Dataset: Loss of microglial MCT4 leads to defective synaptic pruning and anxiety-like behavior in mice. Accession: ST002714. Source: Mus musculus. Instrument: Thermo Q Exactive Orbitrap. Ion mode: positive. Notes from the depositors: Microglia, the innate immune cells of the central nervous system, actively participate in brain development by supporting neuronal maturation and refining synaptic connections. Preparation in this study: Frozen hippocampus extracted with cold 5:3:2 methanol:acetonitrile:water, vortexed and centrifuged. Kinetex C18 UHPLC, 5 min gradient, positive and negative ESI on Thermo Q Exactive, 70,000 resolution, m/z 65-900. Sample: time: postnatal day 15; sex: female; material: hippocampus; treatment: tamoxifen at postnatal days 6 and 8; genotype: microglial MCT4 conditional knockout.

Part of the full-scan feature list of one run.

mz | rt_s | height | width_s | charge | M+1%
170.985 | 94 | 3.2e5 | 24 | - | -
139.982 | 94 | 3.1e5 | 42 | - | -
197.001 | 94 | 2.9e5 | 21 | - | -
200.972 | 94 | 2.6e5 | 52 | - | -
312.943 | 94 | 2.5e5 | 4 | - | -
111.985 | 94 | 2.4e5 | 63 | - | -
304.893 | 94 | 2.3e5 | 8 | - | -
236.939 | 94 | 1.7e5 | 44 | - | -
146.962 | 94 | 1.4e5 | 53 | - | -
355.876 | 94 | 1.3e5 | 4 | - | -
100.076 | 94 | 1.2e5 | 13 | - | -
168.920 | 94 | 1.1e5 | 31 | - | -
339.904 | 94 | 1.1e5 | 8 | - | -
314.850 | 94 | 9.1e4 | 8 | - | -
140.962 | 94 | 9.0e4 | 55 | - | -
285.893 | 94 | 7.6e4 | 9 | - | -
201.991 | 94 | 5.9e4 | 5 | - | -
208.191 | 94 | 5.7e4 | 10 | - | -
117.970 | 94 | 5.2e4 | 49 | - | -
212.945 | 94 | 4.7e4 | 10 | - | -
226.016 | 94 | 4.4e4 | 33 | - | -
300.921 | 94 | 4.1e4 | 7 | - | -
253.910 | 94 | 4.0e4 | 3 | - | -
188.458 | 94 | 3.9e4 | 10 | - | -
122.097 | 94 | 3.8e4 | 11 | - | -
193.989 | 94 | 3.7e4 | 4 | - | -
199.076 | 94 | 3.7e4 | 3 | - | -
269.921 | 94 | 3.5e4 | 7 | - | -
246.862 | 94 | 3.5e4 | 19 | - | -
132.987 | 94 | 3.4e4 | 4 | - | -
315.942 | 94 | 3.0e4 | 2 | - | -
240.032 | 94 | 2.6e4 | 7 | - | -
276.897 | 94 | 1.9e5 | 11 | - | -
156.966 | 94 | 1.2e5 | 31 | - | -
136.048 | 94 | 5.1e4 | 9 | - | -
174.999 | 94 | 4.9e4 | 7 | - | -
299.913 | 94 | 4.4e4 | 13 | - | -
184.961 | 94 | 4.4e4 | 34 | - | -
359.819 | 94 | 4.0e4 | 2 | - | -
326.874 | 94 | 3.7e4 | 17 | - | -
231.084 | 94 | 3.6e4 | 6 | - | -
208.944 | 94 | 3.3e4 | 5 | - | -
249.970 | 94 | 3.2e4 | 6 | - | -
234.928 | 94 | 3.1e4 | 6 | - | -
302.897 | 94 | 2.9e4 | 2 | - | -
96.961 | 95 | 1.3e5 | 64 | - | -
114.961 | 95 | 5.2e4 | 51 | - | -
90.529 | 95 | 5.5e4 | 7 | - | -
99.011 | 95 | 1.7e5 | 58 | - | -
113.968 | 95 | 1.0e5 | 5 | - | -
124.039 | 95 | 7.3e4 | 22 | - | -
101.984 | 95 | 3.1e4 | 2 | - | -
143.963 | 95 | 2.7e4 | 2 | - | -
117.960 | 96 | 1.1e5 | 54 | - | -
254.949 | 96 | 5.6e4 | 33 | - | -
167.977 | 96 | 3.6e4 | 15 | - | -
122.060 | 96 | 2.7e4 | 2 | - | -
83.058 | 97 | 8.1e4 | 2 | - | -
85.028 | 97 | 2.9e4 | 4 | - | -
288.942 | 97 | 2.6e4 | 5 | - | -
127.076 | 97 | 1.3e5 | 63 | - | -
182.977 | 97 | 1.1e5 | 17 | - | -
111.055 | 97 | 3.8e4 | 9 | - | -
70.514 | 97 | 2.8e4 | 5 | - | -
90.009 | 97 | 1.7e5 | 3 | - | -
113.960 | 97 | 1.4e5 | 7 | - | -
181.993 | 97 | 7.2e4 | 19 | - | -
129.091 | 97 | 4.4e4 | 37 | - | -
212.001 | 97 | 3.8e4 | 8 | - | -
159.102 | 97 | 3.7e4 | 25 | - | -
147.990 | 97 | 3.5e4 | 3 | - | -
125.082 | 97 | 3.1e4 | 7 | - | -
209.154 | 97 | 3.1e4 | 6 | - | -
187.964 | 97 | 3.1e4 | 4 | - | -
209.970 | 97 | 2.7e4 | 2 | - | -
316.915 | 97 | 2.6e4 | 3 | - | -
139.048 | 98 | 5.1e4 | 13 | - | -
125.973 | 98 | 3.4e4 | 3 | - | -
153.128 | 98 | 2.3e4 | 5 | - | -
132.066 | 98 | 4.2e4 | 8 | - | -
143.959 | 98 | 3.6e4 | 14 | - | -
259.894 | 98 | 2.4e4 | 3 | - | -
224.128 | 99 | 3.4e5 | 10 | - | -
242.100 | 99 | 1.2e5 | 12 | - | -
182.992 | 99 | 1.2e5 | 16 | - | -
382.837 | 99 | 5.7e4 | 22 | - | -
229.975 | 99 | 4.0e4 | 5 | - | -
315.064 | 99 | 3.9e4 | 9 | - | -
135.970 | 99 | 3.0e4 | 5 | - | -
199.001 | 99 | 2.9e4 | 2 | - | -
197.117 | 99 | 2.6e4 | 4 | - | -
305.900 | 99 | 1.1e5 | 20 | - | -
132.978 | 99 | 1.1e5 | 52 | - | -
143.082 | 99 | 4.8e4 | 57 | - | -
139.112 | 99 | 4.3e4 | 35 | - | -
608.088 | 99 | 3.9e4 | 12 | - | -
145.990 | 99 | 3.2e4 | 5 | - | -
204.123 | 99 | 3.1e4 | 3 | - | -
202.108 | 99 | 3.0e4 | 2 | - | -
158.045 | 99 | 2.8e4 | 3 | - | -
391.284 | 99 | 4.1e4 | 14 | - | -
185.154 | 99 | 3.9e4 | 10 | - | -
111.081 | 99 | 3.9e4 | 6 | - | -
145.086 | 99 | 3.4e4 | 4 | - | -
211.169 | 99 | 2.9e4 | 3 | - | -
157.123 | 100 | 4.0e4 | 11 | - | -
305.098 | 100 | 2.5e5 | 2 | - | -
322.077 | 100 | 1.6e5 | 2 | - | -
125.071 | 100 | 1.0e5 | 24 | - | -
327.080 | 100 | 9.0e4 | 1 | - | -
287.980 | 100 | 5.8e4 | 5 | - | -
225.132 | 100 | 5.6e4 | 10 | - | -
215.016 | 100 | 5.3e4 | 6 | - | -
182.996 | 100 | 4.5e4 | 21 | - | -
269.284 | 100 | 4.1e4 | 6 | - | -
109.065 | 100 | 4.0e4 | 6 | - | -
170.961 | 100 | 3.7e4 | 5 | - | -
181.029 | 100 | 3.1e4 | 6 | - | -
195.138 | 100 | 5.7e4 | 36 | - | -
135.044 | 100 | 4.9e4 | 1 | - | -
200.526 | 100 | 4.0e4 | 2 | - | -
227.128 | 100 | 3.7e4 | 10 | - | -
77.001 | 100 | 3.5e4 | 2 | - | -
119.086 | 100 | 2.8e4 | 2 | - | -
122.060 | 100 | 2.7e4 | 3 | - | -
77.999 | 101 | 4.9e5 | 56 | - | -
384.115 | 101 | 7.7e4 | 2 | - | -
111.023 | 101 | 7.3e4 | 7 | - | -
85.029 | 101 | 2.6e4 | 3 | - | -
247.167 | 101 | 1.4e5 | 1 | - | -
199.169 | 101 | 4.3e4 | 29 | - | -
190.993 | 101 | 4.2e4 | 14 | - | -
151.076 | 101 | 3.1e4 | 8 | - | -
208.133 | 101 | 3.0e5 | 2 | - | -
132.102 | 101 | 4.5e4 | 1 | - | -
124.051 | 101 | 3.3e4 | 3 | - | -
189.124 | 102 | 2.3e5 | 1 | - | -
110.016 | 102 | 2.0e5 | 14 | - | -
111.522 | 102 | 1.1e5 | 6 | - | -
181.123 | 102 | 5.4e4 | 15 | - | -
100.112 | 102 | 6.7e4 | 2 | - | -
127.967 | 102 | 5.6e4 | 19 | - | -
112.520 | 102 | 4.3e4 | 2 | - | -
73.532 | 102 | 3.9e4 | 6 | - | -
99.012 | 102 | 2.9e5 | 54 | - | -
136.062 | 102 | 2.9e5 | 2 | - | -
645.804 | 102 | 1.4e5 | 1 | - | -
252.160 | 102 | 8.1e4 | 1 | - | -
157.086 | 102 | 4.4e4 | 3 | - | -
90.529 | 102 | 4.1e4 | 2 | - | -
110.028 | 102 | 3.7e4 | 2 | - | -
129.959 | 102 | 3.7e4 | 15 | - | -
275.110 | 103 | 4.7e5 | 2 | - | -
253.128 | 103 | 2.9e5 | 1 | - | -
270.155 | 103 | 2.9e5 | 2 | - | -
229.155 | 103 | 2.4e5 | 2 | - | -
401.251 | 103 | 1.8e5 | 1 | - | -
144.081 | 103 | 3.1e5 | 1 | - | -
176.074 | 103 | 2.0e5 | 1 | - | -
132.081 | 103 | 2.0e5 | 1 | - | -
319.137 | 103 | 4.0e5 | 1 | - | -
305.022 | 103 | 2.4e5 | 1 | - | -
118.065 | 103 | 2.0e5 | 2 | - | -
115.964 | 103 | 2.0e5 | 4 | - | -
261.145 | 103 | 1.5e5 | 2 | - | -
210.128 | 103 | 1.2e5 | 70 | - | -
184.123 | 103 | 9.7e4 | 1 | - | -
130.065 | 103 | 9.6e4 | 1 | - | -
112.519 | 103 | 6.5e4 | 4 | - | -
641.826 | 104 | 3.9e5 | 1 | - | -
90.507 | 104 | 1.9e5 | 7 | - | -
112.967 | 104 | 1.8e5 | 56 | - | -
122.097 | 104 | 1.6e5 | 13 | - | -
229.137 | 104 | 1.3e5 | 2 | - | -
222.149 | 104 | 1.1e5 | 1 | - | -
148.112 | 104 | 6.8e4 | 3 | - | -
169.006 | 104 | 6.4e4 | 10 | - | -
135.992 | 104 | 6.1e4 | 10 | - | -
113.007 | 104 | 4.8e4 | 32 | - | -
113.036 | 104 | 4.7e4 | 12 | - | -
158.992 | 104 | 4.4e4 | 9 | - | -
172.957 | 104 | 5.1e5 | 14 | - | -
650.985 | 104 | 3.5e5 | 2 | - | -
141.984 | 104 | 3.4e5 | 13 | - | -
123.049 | 104 | 2.6e5 | 2 | - | -
181.988 | 104 | 2.4e5 | 17 | - | -
641.575 | 104 | 2.3e5 | 1 | 2 | 127
542.654 | 104 | 2.1e5 | 2 | 3 | 92
157.084 | 104 | 1.9e5 | 2 | - | -
651.386 | 104 | 1.8e5 | 2 | - | -
654.384 | 104 | 1.7e5 | 2 | - | -
650.783 | 104 | 1.5e5 | 2 | 1 | 43
654.183 | 104 | 1.4e5 | 1 | - | -
545.320 | 104 | 1.4e5 | 2 | - | -
813.480 | 104 | 1.1e5 | 1 | - | -
89.060 | 104 | 7.7e4 | 2 | - | -
120.081 | 104 | 6.1e4 | 4 | - | -
167.982 | 104 | 5.6e4 | 6 | - | -
132.048 | 104 | 5.1e4 | 60 | - | -
119.014 | 104 | 4.1e4 | 3 | - | -
328.916 | 104 | 5.1e5 | 12 | 1 | 11
402.234 | 104 | 4.9e5 | 1 | - | -
140.986 | 104 | 4.6e5 | 12 | - | -
94.045 | 104 | 4.5e5 | 12 | - | -
153.994 | 104 | 4.2e5 | 9 | - | -
200.996 | 104 | 4.0e5 | 6 | - | -
135.102 | 104 | 3.3e5 | 1 | - | -
90.009 | 104 | 3.2e5 | 5 | - | -
158.986 | 104 | 3.0e5 | 10 | - | -
651.185 | 104 | 2.9e5 | 2 | - | -
155.987 | 104 | 2.7e5 | 9 | - | -
542.822 | 104 | 2.5e5 | 2 | 3 | 51
225.110 | 104 | 2.4e5 | 2 | - | -
212.012 | 104 | 2.2e5 | 5 | - | -
174.954 | 104 | 1.5e5 | 17 | - | -
136.112 | 104 | 1.5e5 | 7 | - | -
167.107 | 104 | 1.2e5 | 2 | - | -
119.026 | 104 | 9.8e4 | 9 | - | -
813.730 | 104 | 9.5e4 | 2 | - | -
107.070 | 104 | 9.4e4 | 69 | - | -
158.097 | 104 | 9.3e4 | 1 | - | -
201.991 | 104 | 6.8e4 | 6 | - | -
545.152 | 104 | 6.2e4 | 2 | 3 | 150
136.076 | 104 | 4.8e4 | 22 | - | -
120.015 | 104 | 4.8e4 | 3 | - | -
119.037 | 104 | 3.9e4 | 5 | - | -
132.987 | 104 | 3.8e4 | 7 | - | -
212.144 | 105 | 3.9e5 | 73 | - | -
476.307 | 105 | 3.8e5 | 1 | - | -
68.993 | 105 | 3.7e5 | 15 | - | -
88.509 | 105 | 3.2e5 | 5 | - | -
83.058 | 105 | 3.0e5 | 2 | - | -
110.016 | 105 | 2.9e5 | 5 | - | -
446.260 | 105 | 2.6e5 | 1 | - | -
102.533 | 105 | 2.1e5 | 7 | - | -
195.994 | 105 | 1.8e5 | 12 | - | -
542.487 | 105 | 1.3e5 | 3 | - | -
99.081 | 105 | 1.0e5 | 4 | - | -
654.584 | 105 | 8.7e4 | 3 | - | -
124.040 | 105 | 7.4e4 | 11 | - | -
164.144 | 105 | 7.0e4 | 3 | - | -
162.128 | 105 | 4.7e4 | 3 | - | -
520.333 | 105 | 1.8e5 | 1 | - | -
490.286 | 105 | 1.1e5 | 1 | - | -
190.090 | 105 | 1.1e5 | 1 | - | -
174.999 | 105 | 9.2e4 | 9 | - | -
77.043 | 105 | 5.1e4 | 27 | - | -
121.101 | 105 | 4.7e4 | 60 | - | -
114.091 | 105 | 4.6e5 | 3 | - | -
210.135 | 105 | 2.2e5 | 1 | - | -
103.032 | 105 | 1.1e5 | 8 | - | -
145.986 | 105 | 8.5e4 | 10 | - | -
98.995 | 105 | 3.8e4 | 3 | - | -
98.515 | 106 | 6.2e4 | 2 | - | -
132.035 | 106 | 6.1e4 | 2 | - | -
94.547 | 106 | 4.9e4 | 6 | - | -
150.996 | 106 | 4.4e4 | 12 | - | -
154.996 | 106 | 2.1e5 | 7 | - | -
159.084 | 106 | 2.1e5 | 68 | - | -
838.285 | 106 | 7.6e4 | 3 | 3 | 147
223.094 | 106 | 5.4e4 | 2 | - | -
318.887 | 106 | 4.7e4 | 5 | - | -
151.112 | 106 | 3.6e4 | 4 | - | -
100.040 | 106 | 3.4e4 | 3 | - | -
96.045 | 106 | 3.3e4 | 3 | - | -
171.149 | 106 | 4.2e5 | 72 | - | -
88.509 | 106 | 3.7e5 | 3 | - | -
91.006 | 106 | 2.9e5 | 7 | - | -
167.999 | 106 | 2.2e5 | 8 | - | -
124.087 | 106 | 1.5e5 | 10 | - | -
188.128 | 106 | 1.4e5 | 1 | - | -
95.044 | 106 | 1.1e5 | 4 | - | -
215.126 | 106 | 1.1e5 | 1 | - | -
154.999 | 106 | 1.0e5 | 8 | - | -
143.011 | 106 | 9.5e4 | 8 | - | -
149.024 | 106 | 8.9e4 | 4 | - | -
227.011 | 106 | 8.6e4 | 10 | - | -
142.123 | 106 | 7.9e4 | 2 | - | -
103.956 | 106 | 7.6e4 | 4 | - | -
326.920 | 106 | 7.6e4 | 8 | - | -
155.001 | 106 | 7.3e4 | 8 | - | -
94.546 | 106 | 6.7e4 | 9 | - | -
137.096 | 106 | 6.4e4 | 7 | - | -
160.984 | 106 | 6.1e4 | 5 | - | -
164.136 | 106 | 4.4e4 | 6 | - | -
124.112 | 106 | 3.9e4 | 2 | - | -
149.988 | 106 | 3.8e4 | 6 | - | -
111.081 | 106 | 3.5e4 | 3 | - | -
208.040 | 107 | 4.6e5 | 8 | - | -
176.144 | 107 | 3.4e5 | 3 | 1 | 16
90.009 | 107 | 3.3e5 | 6 | - | -
223.988 | 107 | 3.3e5 | 12 | - | -
239.175 | 107 | 2.8e5 | 3 | - | -
185.115 | 107 | 2.8e5 | 10 | - | -
118.032 | 107 | 1.6e5 | 3 | - | -
183.010 | 107 | 9.5e4 | 8 | - | -
164.067 | 107 | 8.9e4 | 9 | - | -
178.159 | 107 | 8.7e4 | 3 | - | -
102.030 | 107 | 8.3e4 | 11 | - | -
251.126 | 107 | 8.0e4 | 2 | - | -
125.096 | 107 | 6.4e4 | 62 | - | -
119.523 | 107 | 6.2e4 | 6 | - | -
211.133 | 107 | 6.0e4 | 7 | - | -
199.181 | 107 | 5.4e4 | 22 | - | -
140.069 | 107 | 5.4e4 | 5 | - | -
129.959 | 107 | 5.2e4 | 5 | - | -
166.991 | 107 | 4.6e4 | 4 | - | -
165.091 | 107 | 4.3e4 | 5 | - | -
183.982 | 107 | 3.8e4 | 7 | - | -
68.993 | 107 | 4.1e5 | 5 | - | -
223.142 | 107 | 3.7e5 | 1 | - | -
123.049 | 107 | 3.6e5 | 7 | - | -
215.979 | 107 | 3.2e5 | 2 | - | -
102.091 | 107 | 2.2e5 | 3 | - | -
89.008 | 107 | 1.1e5 | 10 | - | -
137.000 | 107 | 8.7e4 | 8 | - | -
91.505 | 107 | 7.4e4 | 11 | - | -
234.170 | 107 | 4.8e4 | 5 | - | -
114.558 | 107 | 3.9e4 | 7 | - | -
111.055 | 107 | 3.0e4 | 4 | - | -
171.100 | 107 | 2.6e5 | 2 | - | -
149.118 | 107 | 8.7e4 | 2 | - | -
179.014 | 107 | 6.6e4 | 8 | - | -
172.153 | 107 | 4.4e4 | 36 | - | -
89.002 | 107 | 3.5e4 | 5 | - | -
197.014 | 107 | 3.1e4 | 2 | - | -
130.522 | 108 | 1.1e5 | 8 | - | -
124.544 | 108 | 1.0e5 | 8 | - | -
225.015 | 108 | 8.5e4 | 6 | - | -
115.964 | 108 | 8.4e4 | 3 | - | -
202.126 | 108 | 8.3e4 | 2 | - | -
182.977 | 108 | 7.9e4 | 5 | - | -
362.254 | 108 | 6.7e4 | 2 | - | -
174.128 | 108 | 5.9e4 | 6 | - | -
76.076 | 108 | 5.1e4 | 7 | - | -
183.020 | 108 | 5.1e4 | 7 | - | -
97.040 | 108 | 4.7e4 | 24 | - | -
200.013 | 108 | 4.7e4 | 9 | - | -
119.037 | 108 | 3.9e4 | 3 | - | -
391.285 | 108 | 3.1e4 | 3 | - | -
119.014 | 108 | 2.7e4 | 4 | - | -
227.128 | 108 | 5.2e4 | 6 | - | -
124.957 | 108 | 4.0e4 | 3 | - | -
138.055 | 108 | 3.3e4 | 4 | - | -
197.551 | 108 | 1.3e5 | 2 | - | -
135.081 | 109 | 4.2e5 | 2 | - | -
218.064 | 109 | 1.9e5 | 2 | - | -
165.076 | 109 | 1.8e5 | 1 | - | -
260.022 | 109 | 1.1e5 | 2 | - | -
107.086 | 109 | 8.1e4 | 2 | - | -
132.035 | 109 | 8.0e4 | 3 | - | -
399.074 | 109 | 7.6e4 | 1 | - | -
119.086 | 109 | 5.9e4 | 2 | - | -
108.023 | 109 | 5.5e4 | 8 | - | -
116.524 | 109 | 4.5e4 | 7 | - | -
80.050 | 109 | 4.4e4 | 10 | - | -
136.076 | 109 | 3.1e4 | 5 | - | -
180.045 | 109 | 5.3e5 | 6 | - | -
199.015 | 109 | 5.2e5 | 9 | 1 | 11
194.115 | 109 | 5.1e5 | 1 | - | -
213.983 | 109 | 3.5e5 | 10 | - | -
109.524 | 109 | 3.3e5 | 10 | - | -
113.071 | 109 | 3.1e5 | 25 | - | -
194.022 | 109 | 2.8e5 | 8 | - | -
88.509 | 109 | 2.8e5 | 4 | - | -
181.015 | 109 | 2.5e5 | 10 | - | -
180.022 | 109 | 2.5e5 | 7 | - | -
91.006 | 109 | 2.1e5 | 4 | - | -
116.107 | 109 | 2.0e5 | 6 | - | -
111.023 | 109 | 1.7e5 | 4 | - | -
113.017 | 109 | 1.4e5 | 11 | - | -
74.097 | 109 | 1.3e5 | 17 | - | -
178.991 | 109 | 9.7e4 | 13 | - | -
165.983 | 109 | 9.6e4 | 3 | - | -
117.066 | 109 | 9.0e4 | 13 | - | -
157.006 | 109 | 8.7e4 | 9 | - | -
109.101 | 109 | 8.4e4 | 2 | - | -
112.520 | 109 | 7.9e4 | 4 | - | -
222.017 | 109 | 7.4e4 | 8 | - | -
202.159 | 109 | 7.1e4 | 4 | - | -
190.958 | 109 | 6.7e4 | 8 | - | -
124.059 | 109 | 6.5e4 | 8 | - | -
163.991 | 109 | 6.1e4 | 7 | - | -
169.123 | 109 | 6.1e4 | 12 | - | -
303.059 | 109 | 5.5e4 | 6 | - | -
207.018 | 109 | 5.5e4 | 5 | - | -
100.051 | 109 | 5.1e4 | 52 | - | -
173.117 | 109 | 4.4e4 | 2 | - | -
171.138 | 109 | 3.7e4 | 3 | - | -
187.127 | 109 | 3.5e4 | 5 | - | -
354.933 | 109 | 3.1e4 | 3 | - | -
112.021 | 109 | 3.1e5 | 9 | - | -
205.017 | 109 | 2.0e5 | 8 | - | -
129.536 | 109 | 8.8e4 | 6 | - | -
188.958 | 109 | 7.3e4 | 8 | - | -
195.020 | 109 | 7.1e4 | 7 | - | -
226.012 | 109 | 6.9e4 | 8 | - | -
208.016 | 109 | 6.3e4 | 4 | - | -
139.999 | 109 | 5.8e4 | 2 | - | -
267.159 | 109 | 4.4e4 | 5 | - | -
